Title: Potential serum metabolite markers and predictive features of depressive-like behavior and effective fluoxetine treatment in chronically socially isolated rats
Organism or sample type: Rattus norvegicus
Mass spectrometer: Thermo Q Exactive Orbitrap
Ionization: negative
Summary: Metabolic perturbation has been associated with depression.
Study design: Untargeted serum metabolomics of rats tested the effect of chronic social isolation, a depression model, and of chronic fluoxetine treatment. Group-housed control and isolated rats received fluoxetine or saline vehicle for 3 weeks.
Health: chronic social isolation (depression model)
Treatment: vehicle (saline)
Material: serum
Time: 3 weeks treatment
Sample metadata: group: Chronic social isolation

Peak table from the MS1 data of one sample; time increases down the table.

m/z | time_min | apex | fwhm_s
89.006 | 7.65 | 1.8e4 | 80
433.236 | 7.70 | 4.8e5 | 20
537.162 | 7.70 | 4.4e5 | 16
92.035 | 7.70 | 4.2e5 | 66
258.982 | 7.70 | 4.0e5 | 23
220.767 | 7.70 | 3.7e5 | 23
286.977 | 7.70 | 2.4e5 | 23
304.680 | 7.70 | 1.4e5 | 20
226.761 | 7.70 | 1.4e5 | 23
277.758 | 7.70 | 1.2e5 | 20
66.010 | 7.70 | 1.1e5 | 83
89.047 | 7.70 | 9.7e4 | 16
372.066 | 7.70 | 8.7e4 | 20
249.008 | 7.70 | 8.6e4 | 13
306.678 | 7.70 | 8.4e4 | 20
303.786 | 7.70 | 7.8e4 | 16
374.064 | 7.70 | 7.7e4 | 20
265.852 | 7.70 | 6.9e4 | 20
409.236 | 7.70 | 6.9e4 | 23
275.760 | 7.70 | 5.9e4 | 20
199.824 | 7.70 | 5.2e4 | 30
358.051 | 7.70 | 5.1e4 | 13
93.010 | 7.70 | 5.0e4 | 70
396.036 | 7.70 | 4.9e4 | 16
347.716 | 7.70 | 4.7e4 | 20
146.907 | 7.70 | 4.6e4 | 16
360.048 | 7.70 | 4.5e4 | 20
398.034 | 7.70 | 4.3e4 | 20
224.850 | 7.70 | 3.7e4 | 16
319.781 | 7.70 | 3.6e4 | 13
324.112 | 7.70 | 3.4e4 | 13
343.721 | 7.70 | 2.8e4 | 16
78.927 | 7.70 | 2.8e4 | 16
127.041 | 7.70 | 2.2e4 | 43
389.669 | 7.76 | 4.9e5 | 13
126.924 | 7.76 | 4.6e5 | 13
124.926 | 7.76 | 4.4e5 | 13
180.828 | 7.76 | 2.9e5 | 16
184.824 | 7.76 | 2.8e5 | 16
515.160 | 7.76 | 2.6e5 | 13
